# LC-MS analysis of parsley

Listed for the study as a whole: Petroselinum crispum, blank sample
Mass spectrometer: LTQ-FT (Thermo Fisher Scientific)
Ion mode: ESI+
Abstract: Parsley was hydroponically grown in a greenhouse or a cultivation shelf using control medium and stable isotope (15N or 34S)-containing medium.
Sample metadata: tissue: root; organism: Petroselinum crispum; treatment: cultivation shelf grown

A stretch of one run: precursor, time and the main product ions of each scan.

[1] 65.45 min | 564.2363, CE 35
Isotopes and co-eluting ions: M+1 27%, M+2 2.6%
- 291.2259: 3
- 332.1759: 7
- 417.2585: 100
- 435.1632: 24
- 489.2133: 7
- 520.3690: 4
- 546.3209: 4

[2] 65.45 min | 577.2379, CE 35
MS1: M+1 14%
- 359.2593: 8
- 389.2869: 7
- 401.2412: 93
- 402.3321: 8
- 403.3350: 23
- 407.1948: 12
- 431.2675: 7
- 541.3181: 15
- 559.2124: 100
- 560.3444: 9

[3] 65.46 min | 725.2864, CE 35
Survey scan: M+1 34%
- 277.2023: 15
- 303.0444: 7
- 320.1304: 17
- 449.2376: 29
- 450.3196: 7
- 578.3509: 17
- 579.3978: 10
- 596.3611: 100
- 597.3696: 50
- 707.4344: 8

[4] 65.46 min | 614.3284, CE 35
- 452.4749: 8
- 467.2367: 16
- 540.6256: 10
- 564.3207: 25
- 577.3466: 21
- 581.4925: 16
- 582.5575: 14
- 593.6242: 9
- 595.3085: 43
- 596.3009: 100

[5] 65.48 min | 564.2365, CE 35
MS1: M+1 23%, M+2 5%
- 332.1831: 5
- 417.2834: 100
- 435.1921: 23
- 489.3309: 8

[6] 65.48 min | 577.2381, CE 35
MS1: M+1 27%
- 401.2587: 91
- 402.2455: 14
- 403.3993: 26
- 407.2693: 16
- 513.2640: 10
- 541.3460: 21
- 542.3233: 10
- 558.7202: 18
- 559.3388: 100
- 560.3013: 10

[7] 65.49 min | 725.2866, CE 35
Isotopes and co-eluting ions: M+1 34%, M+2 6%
- 277.2766: 13
- 303.0743: 7
- 320.1269: 17
- 449.1851: 26
- 578.3799: 18
- 579.4103: 9
- 596.3945: 100
- 597.4107: 42
- 707.3386: 9
- 708.3665: 6

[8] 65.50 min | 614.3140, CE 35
- 454.3266: 17
- 455.3434: 18
- 467.3238: 21
- 564.4435: 20
- 577.0400: 17
- 581.3608: 31
- 582.4127: 18
- 590.8273: 15
- 595.3679: 79
- 596.3594: 100

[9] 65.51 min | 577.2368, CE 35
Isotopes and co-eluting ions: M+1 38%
- 389.3077: 9
- 401.2371: 98
- 402.2816: 8
- 403.4120: 15
- 407.1353: 14
- 448.2996: 6
- 513.3394: 8
- 541.3892: 20
- 559.2846: 100
- 560.3096: 13

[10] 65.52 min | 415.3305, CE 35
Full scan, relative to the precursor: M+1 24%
- 204.2324: 8
- 324.2313: 29
- 326.3356: 4
- 328.3574: 17
- 338.3529: 3
- 356.3395: 100
- 397.2764: 7
- 398.3630: 3

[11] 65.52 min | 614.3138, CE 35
- 454.1598: 12
- 455.2741: 15
- 467.5504: 17
- 485.2068: 12
- 564.4009: 17
- 577.2570: 14
- 581.2892: 38
- 582.3234: 16
- 595.2425: 61
- 596.3149: 100

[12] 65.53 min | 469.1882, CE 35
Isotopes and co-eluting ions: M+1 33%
- 261.1736: 100
- 293.2368: 7
- 450.2940: 9
- 451.4296: 6
